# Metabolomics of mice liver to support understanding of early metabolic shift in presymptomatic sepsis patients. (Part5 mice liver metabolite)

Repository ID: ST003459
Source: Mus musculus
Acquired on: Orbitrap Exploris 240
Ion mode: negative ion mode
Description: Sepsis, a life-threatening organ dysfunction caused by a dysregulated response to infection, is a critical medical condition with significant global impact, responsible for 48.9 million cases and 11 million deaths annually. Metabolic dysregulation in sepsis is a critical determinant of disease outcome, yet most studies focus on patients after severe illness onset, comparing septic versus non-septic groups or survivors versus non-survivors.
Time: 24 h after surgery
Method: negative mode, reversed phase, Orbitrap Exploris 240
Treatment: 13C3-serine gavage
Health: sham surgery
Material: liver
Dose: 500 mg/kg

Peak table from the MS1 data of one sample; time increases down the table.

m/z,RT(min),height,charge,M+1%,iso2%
255.089,6.65,6.5e4,-,-,-
471.208,6.65,6.0e4,-,-,-
474.171,6.65,5.7e4,-,-,-
590.244,6.65,5.6e4,-,-,-
229.119,6.65,5.6e4,-,-,-
514.325,6.66,2.8e5,1,32,-
279.084,6.66,2.8e5,-,-,-
897.452,6.66,2.0e5,2,75,-
430.181,6.66,1.9e5,-,-,-
350.185,6.66,1.8e5,-,-,-
159.066,6.66,1.5e5,-,-,-
371.230,6.66,1.4e5,-,-,-
443.252,6.66,8.4e4,-,-,-
492.246,6.66,7.5e4,-,-,-
485.223,6.66,7.3e4,-,-,-
360.214,6.67,2.6e5,1,22,-
558.388,6.67,2.4e5,1,26,-
314.209,6.67,2.3e5,1,18,-
328.225,6.67,1.9e5,-,-,-
456.283,6.67,1.6e5,-,-,-
241.119,6.67,1.5e5,-,-,-
428.202,6.67,1.5e5,-,-,-
390.204,6.67,1.2e5,-,-,-
445.231,6.67,1.1e5,-,-,-
429.236,6.67,8.2e4,-,-,-
560.367,6.67,7.6e4,-,-,-
442.268,6.67,6.8e4,-,-,-
352.181,6.67,6.1e4,-,-,-
769.890,6.67,6.0e4,2,85,-
343.096,6.68,3.4e5,-,-,-
548.270,6.68,3.4e5,-,-,-
344.183,6.68,3.2e5,1,15,-
311.159,6.68,2.2e5,-,-,-
392.183,6.68,1.6e5,1,30,-
345.096,6.68,1.3e5,-,-,-
379.146,6.68,1.3e5,-,-,-
638.279,6.68,1.2e5,2,55,-
369.044,6.68,1.1e5,-,-,-
279.148,6.68,9.7e4,-,-,-
670.312,6.68,8.0e4,-,-,-
805.413,6.68,7.9e4,2,89,-
274.112,6.68,7.0e4,-,-,-
335.064,6.68,6.9e4,-,-,-
529.299,6.68,6.9e4,-,-,-
371.041,6.68,6.2e4,-,-,-
403.200,6.68,5.6e4,-,-,-
489.027,6.68,5.5e4,-,-,-
701.893,6.69,3.0e5,2,64,-
505.304,6.69,1.8e5,-,-,-
641.314,6.69,1.8e5,-,-,-
333.068,6.69,1.8e5,-,-,-
784.441,6.69,1.7e5,-,-,-
409.091,6.69,1.4e5,-,-,-
384.099,6.69,1.4e5,-,-,-
368.036,6.69,1.4e5,-,-,-
293.114,6.69,1.3e5,-,-,-
112.988,6.69,1.1e5,-,-,-
386.099,6.69,1.1e5,-,-,-
411.084,6.69,1.0e5,-,-,-
342.088,6.69,9.8e4,-,-,-
283.084,6.69,9.7e4,-,-,-
419.121,6.69,9.4e4,-,-,-
370.033,6.69,8.6e4,-,-,-
699.864,6.69,8.0e4,2,76,-
456.080,6.69,6.6e4,-,-,-
328.150,6.69,6.1e4,-,-,-
401.071,6.69,5.3e4,-,-,-
568.261,6.69,4.6e4,-,-,-
286.177,6.71,3.0e5,1,28,-
472.174,6.71,2.9e5,-,-,-
393.199,6.71,2.7e5,1,37,-
364.188,6.71,2.2e5,1,17,-
487.109,6.71,1.8e5,-,-,-
373.115,6.71,1.2e5,-,-,-
368.177,6.71,1.2e5,-,-,-
429.121,6.71,1.1e5,-,-,-
440.035,6.71,1.1e5,-,-,-
759.406,6.71,1.0e5,-,-,-
436.111,6.71,1.0e5,-,-,-
503.180,6.71,8.8e4,-,-,-
394.158,6.71,8.5e4,-,-,-
389.187,6.71,8.1e4,-,-,-
398.191,6.71,6.8e4,-,-,-
329.090,6.71,5.3e4,-,-,-
384.123,6.71,5.0e4,-,-,-
549.269,6.72,1.6e5,1,29,-
608.367,6.72,1.3e5,1,42,-
517.325,6.72,9.5e4,-,-,-
428.251,6.72,7.1e4,-,-,-
841.451,6.72,6.5e4,-,-,-
577.300,6.72,6.2e4,-,-,-
415.220,6.73,1.5e5,-,-,-
573.326,6.73,1.1e5,-,-,-
521.335,6.73,9.6e4,-,-,-
406.235,6.73,9.1e4,-,-,-
332.165,6.73,8.0e4,-,-,-
423.168,6.73,7.4e4,-,-,-
431.194,6.73,4.6e4,-,-,-
517.195,6.73,4.5e4,-,-,-
371.230,6.74,2.3e5,-,-,-
479.299,6.74,1.8e5,-,-,-
405.251,6.74,9.5e4,-,-,-
377.183,6.74,8.0e4,-,-,-
510.273,6.74,6.9e4,-,-,-
225.008,6.74,6.3e4,-,-,-
969.480,6.74,6.3e4,-,-,-
532.242,6.74,5.8e4,-,-,-
685.390,6.74,5.3e4,-,-,-
935.799,6.74,4.9e4,-,-,-
718.363,6.75,2.4e5,2,105,-
334.177,6.75,2.4e5,1,23,-
121.029,6.75,1.8e5,-,-,-
753.882,6.75,1.4e5,2,88,-
401.241,6.75,1.0e5,-,-,-
487.161,6.75,1.0e5,-,-,-
426.167,6.75,1.0e5,-,-,-
300.135,6.75,8.0e4,-,-,-
899.430,6.75,7.9e4,-,-,-
384.250,6.75,7.4e4,-,-,-
374.222,6.75,6.8e4,-,-,-
158.082,6.75,6.3e4,-,-,-
464.165,6.75,4.7e4,-,-,-
879.447,6.76,3.3e5,2,101,-
357.128,6.76,3.2e5,-,-,-
320.162,6.76,1.8e5,-,-,-
207.012,6.76,1.0e5,-,-,-
435.171,6.76,8.0e4,-,-,-
537.293,6.76,7.8e4,-,-,-
452.238,6.76,7.0e4,-,-,-
409.155,6.76,6.9e4,-,-,-
478.212,6.76,5.4e4,-,-,-
424.209,6.76,5.1e4,-,-,-
391.149,6.77,3.3e5,-,-,-
412.050,6.77,2.9e5,-,-,-
360.193,6.77,2.4e5,1,22,-
377.081,6.77,2.2e5,-,-,-
784.440,6.77,2.1e5,1,47,-
345.143,6.77,2.0e5,-,-,-
690.800,6.77,1.9e5,2,73,-
822.485,6.77,1.8e5,2,89,-
307.130,6.77,1.6e5,-,-,-
372.214,6.77,1.5e5,-,-,-
413.131,6.77,1.4e5,-,-,-
367.052,6.77,1.0e5,-,-,-
414.046,6.77,9.4e4,-,-,-
379.081,6.77,8.6e4,-,-,-
418.084,6.77,8.4e4,-,-,-
403.028,6.77,7.8e4,-,-,-
638.356,6.77,6.5e4,-,-,-
362.133,6.77,6.2e4,-,-,-
612.339,6.77,6.1e4,-,-,-
687.350,6.77,6.1e4,1,67,-
420.083,6.77,5.7e4,-,-,-
445.068,6.77,5.5e4,-,-,-
624.373,6.77,5.4e4,-,-,-
402.021,6.77,4.8e4,-,-,-
730.346,6.77,4.7e4,-,-,-
107.050,6.78,1.4e5,-,-,-
472.243,6.78,1.1e5,1,26,-
115.076,6.78,9.3e4,-,-,-
617.315,6.78,8.3e4,-,-,-
677.425,6.78,7.1e4,-,-,-
498.342,6.78,4.5e4,-,-,-
344.219,6.79,2.5e5,-,-,-
766.414,6.79,1.4e5,2,73,-
159.066,6.79,1.2e5,-,-,-
780.888,6.79,1.1e5,-,-,-
479.218,6.79,1.1e5,-,-,-
458.212,6.79,9.1e4,-,-,-
903.470,6.79,6.4e4,2,105,-
321.095,6.79,6.0e4,-,-,-
652.835,6.79,5.3e4,-,-,-
547.206,6.80,3.1e5,-,-,-
435.239,6.80,2.7e5,1,26,32
469.190,6.80,2.3e5,-,-,-
433.213,6.80,2.2e5,-,-,-
399.261,6.80,2.2e5,1,19,-
445.267,6.80,2.1e5,1,29,-
462.258,6.80,1.8e5,-,-,-
486.294,6.80,1.5e5,-,-,-
496.209,6.80,1.3e5,-,-,-
314.172,6.80,1.1e5,-,-,-
492.196,6.80,1.0e5,1,30,-
923.994,6.80,9.6e4,2,87,-
179.035,6.80,5.2e4,-,-,-
362.176,6.82,3.4e5,-,-,-
558.315,6.82,2.6e5,1,27,-
364.201,6.82,1.9e5,-,-,-
465.185,6.82,1.4e5,-,-,-
293.114,6.82,1.3e5,-,-,-
378.167,6.82,1.2e5,-,-,-
391.220,6.82,1.2e5,-,-,-
476.169,6.82,1.1e5,-,-,-
366.198,6.82,6.6e4,-,-,-
499.289,6.82,6.0e4,-,-,-
498.294,6.82,5.5e4,-,-,-
374.211,6.82,5.5e4,-,-,-
600.287,6.82,4.7e4,-,-,-
845.453,6.83,2.1e5,2,118,-
392.219,6.83,1.9e5,1,21,-
726.319,6.83,1.7e5,2,71,-
503.252,6.83,1.5e5,-,-,-
837.459,6.83,9.3e4,2,108,-
910.930,6.83,6.5e4,2,60,-
439.235,6.84,3.3e5,1,32,-
428.202,6.84,1.8e5,-,-,-
592.372,6.84,1.8e5,-,-,-
606.388,6.84,1.6e5,1,38,-
545.226,6.84,1.2e5,-,-,-
405.251,6.84,1.1e5,-,-,-
467.210,6.84,8.9e4,-,-,-
796.372,6.84,6.3e4,1,62,-
350.185,6.84,5.6e4,-,-,-
331.036,6.84,5.5e4,-,-,-
431.233,6.84,5.1e4,-,-,-
377.041,6.84,4.6e4,-,-,-
387.225,6.84,4.5e4,-,-,-
391.149,6.85,2.4e5,-,-,-
412.049,6.85,2.3e5,1,25,-
230.140,6.85,1.5e5,-,-,-
578.357,6.85,1.4e5,1,31,-
499.239,6.85,1.4e5,1,29,-
377.081,6.85,1.4e5,1,22,-
629.803,6.85,1.4e5,2,57,-
421.223,6.85,1.1e5,-,-,-
599.305,6.85,1.1e5,-,-,-
414.186,6.85,1.1e5,-,-,-
852.462,6.85,9.4e4,2,128,-
663.409,6.85,9.3e4,-,-,-
236.979,6.85,9.1e4,-,-,-
247.119,6.85,8.6e4,-,-,-
654.236,6.85,8.3e4,-,-,-
313.132,6.85,7.8e4,-,-,-
543.316,6.85,7.6e4,-,-,-
594.330,6.85,6.8e4,-,-,-
406.084,6.85,6.0e4,-,-,-
396.160,6.85,6.0e4,-,-,-
445.068,6.85,5.4e4,-,-,-
875.466,6.85,5.3e4,-,-,-
401.241,6.86,2.9e5,1,22,-
385.246,6.86,1.3e5,-,-,-
515.234,6.86,9.0e4,-,-,-
431.251,6.86,8.1e4,-,-,-
415.256,6.86,7.7e4,-,-,-
672.290,6.86,7.6e4,-,-,-
448.242,6.86,7.4e4,-,-,-
437.218,6.86,5.1e4,-,-,-
344.219,6.87,2.0e5,-,-,-
584.292,6.87,1.8e5,-,-,-
516.268,6.87,1.3e5,-,-,-
506.275,6.87,1.1e5,-,-,-
470.299,6.87,1.1e5,-,-,-
413.131,6.87,9.4e4,-,-,-
569.342,6.87,8.4e4,-,-,-
215.092,6.87,8.4e4,-,-,-
318.146,6.87,7.5e4,-,-,-
462.186,6.87,7.3e4,-,-,-
384.170,6.87,5.8e4,-,-,-
756.906,6.87,5.7e4,2,76,-
347.135,6.87,5.2e4,-,-,-
739.845,6.88,1.8e5,2,66,-
429.236,6.88,1.7e5,-,-,-
401.220,6.88,1.4e5,-,-,-
662.876,6.88,1.2e5,-,-,-
525.255,6.88,1.2e5,-,-,-
516.305,6.88,1.2e5,-,-,-
405.214,6.88,1.1e5,-,-,-
867.407,6.88,1.0e5,1,47,-
172.098,6.88,9.9e4,-,-,-
615.315,6.88,9.4e4,1,40,-
443.251,6.88,7.8e4,-,-,-
457.267,6.88,7.5e4,-,-,-
474.258,6.88,6.0e4,-,-,-
403.199,6.88,5.2e4,-,-,-
810.386,6.88,4.9e4,-,-,-
362.208,6.89,3.3e5,-,-,-
393.191,6.89,3.0e5,1,33,33
420.210,6.89,2.5e5,-,-,-
635.378,6.89,1.8e5,-,-,-
500.256,6.89,1.7e5,-,-,-
521.299,6.89,1.1e5,-,-,-
425.203,6.89,1.0e5,-,-,-
411.261,6.89,7.0e4,-,-,-
476.201,6.89,5.3e4,-,-,-
426.205,6.89,5.1e4,-,-,-
243.135,6.90,2.3e5,-,-,-
595.220,6.90,2.2e5,1,26,-
910.415,6.90,1.5e5,1,55,-
722.344,6.90,1.4e5,2,81,-
198.114,6.90,1.1e5,-,-,-
664.296,6.90,9.8e4,-,-,-
416.198,6.90,7.8e4,-,-,-
131.071,6.90,6.9e4,-,-,-
279.112,6.90,6.8e4,-,-,-
424.191,6.90,6.6e4,-,-,-
528.341,6.91,1.6e5,-,-,-
642.333,6.91,1.5e5,-,-,-
564.318,6.91,1.4e5,1,24,-
428.201,6.91,1.4e5,1,16,-
435.225,6.91,1.1e5,-,-,-
568.260,6.91,7.0e4,-,-,-
490.210,6.91,6.3e4,-,-,-
446.034,6.91,5.7e4,-,-,-
387.204,6.91,5.0e4,-,-,-
579.279,6.91,4.9e4,-,-,-
372.214,6.93,2.3e5,-,-,-
456.063,6.93,1.4e5,-,-,-
474.189,6.93,1.4e5,-,-,-
626.354,6.93,9.4e4,-,-,-
485.223,6.93,8.8e4,-,-,-
390.207,6.93,7.7e4,-,-,-
384.154,6.93,5.6e4,-,-,-
662.330,6.93,5.1e4,-,-,-
392.183,6.93,5.1e4,-,-,-
321.044,6.93,4.7e4,-,-,-
669.395,6.93,4.6e4,-,-,-
376.201,6.94,2.4e5,1,20,-
403.220,6.94,1.9e5,-,-,-
430.160,6.94,1.7e5,-,-,-
689.320,6.94,1.4e5,2,78,-
461.089,6.94,1.4e5,-,-,-
529.250,6.94,7.0e4,-,-,-
924.428,6.94,5.8e4,-,-,-
408.212,6.94,5.2e4,-,-,-
729.435,6.94,5.1e4,-,-,-
438.224,6.94,4.8e4,-,-,-
433.246,6.95,1.7e5,1,29,-
274.166,6.95,1.6e5,-,-,-
528.287,6.95,1.6e5,1,37,-
406.199,6.95,1.5e5,1,26,-
747.354,6.95,1.4e5,1,36,-
444.197,6.95,1.1e5,-,-,-
876.463,6.95,9.6e4,2,69,-
547.239,6.95,9.5e4,-,-,-
377.070,6.95,8.8e4,-,-,-
217.108,6.95,7.7e4,-,-,-
469.223,6.95,5.6e4,-,-,-
511.238,6.95,5.4e4,-,-,-
758.435,6.95,5.4e4,-,-,-
506.212,6.95,5.2e4,-,-,-
715.400,6.96,2.8e5,1,40,10
888.005,6.96,2.2e5,2,94,-
202.108,6.96,2.0e5,-,-,-
653.801,6.96,1.5e5,2,67,-
384.175,6.96,1.4e5,-,-,-
406.235,6.96,9.9e4,1,28,-
839.422,6.96,9.3e4,2,86,-
164.035,6.96,8.9e4,-,-,-
333.178,6.96,7.7e4,-,-,-
270.182,6.96,7.1e4,-,-,-
306.159,6.96,6.6e4,-,-,-
225.161,6.96,5.8e4,-,-,-
378.203,6.97,2.5e5,1,17,34
429.236,6.97,2.3e5,-,-,-
459.283,6.97,1.6e5,1,24,-
392.168,6.97,1.2e5,-,-,-
433.192,6.97,1.1e5,-,-,-
497.335,6.97,6.7e4,-,-,-
332.162,6.97,4.9e4,-,-,-
492.197,6.97,4.5e4,-,-,-
348.193,6.98,3.1e5,1,17,-
558.315,6.98,2.4e5,-,-,-
364.188,6.98,1.6e5,1,21,-
512.309,6.98,1.6e5,-,-,-
626.302,6.98,1.6e5,-,-,-
527.270,6.98,1.5e5,1,24,-
458.212,6.98,1.5e5,-,-,-
548.287,6.98,1.5e5,-,-,-
549.218,6.98,1.1e5,-,-,-
391.199,6.98,1.1e5,-,-,-
435.225,6.98,1.1e5,-,-,-
245.096,6.98,1.1e5,-,-,-
513.305,6.98,1.0e5,-,-,-
449.255,6.98,1.0e5,1,18,36
575.305,6.98,8.8e4,-,-,-
476.273,6.98,7.3e4,-,-,-
763.939,6.98,6.5e4,-,-,-
112.989,6.98,6.1e4,-,-,-
380.162,6.98,5.6e4,-,-,-
481.230,6.98,5.3e4,-,-,-
873.467,6.98,4.8e4,-,-,-
303.135,6.99,1.4e5,-,-,-
399.262,6.99,9.2e4,-,-,-
540.304,6.99,5.2e4,-,-,-
443.288,6.99,5.1e4,-,-,-
213.113,6.99,4.8e4,-,-,-
456.233,7.00,3.1e5,1,24,-
413.277,7.00,2.8e5,1,21,-
334.177,7.00,1.8e5,1,17,-
127.076,7.00,1.7e5,-,-,-
676.317,7.00,1.6e5,-,-,-
172.098,7.00,1.5e5,-,-,-
318.192,7.00,1.4e5,-,-,-
378.217,7.00,1.4e5,1,23,34
726.405,7.00,1.1e5,-,-,-
199.043,7.00,1.1e5,-,-,-
587.341,7.00,1.0e5,-,-,-
196.025,7.00,9.6e4,-,-,-
405.235,7.00,9.5e4,-,-,-
752.335,7.00,6.5e4,2,66,-
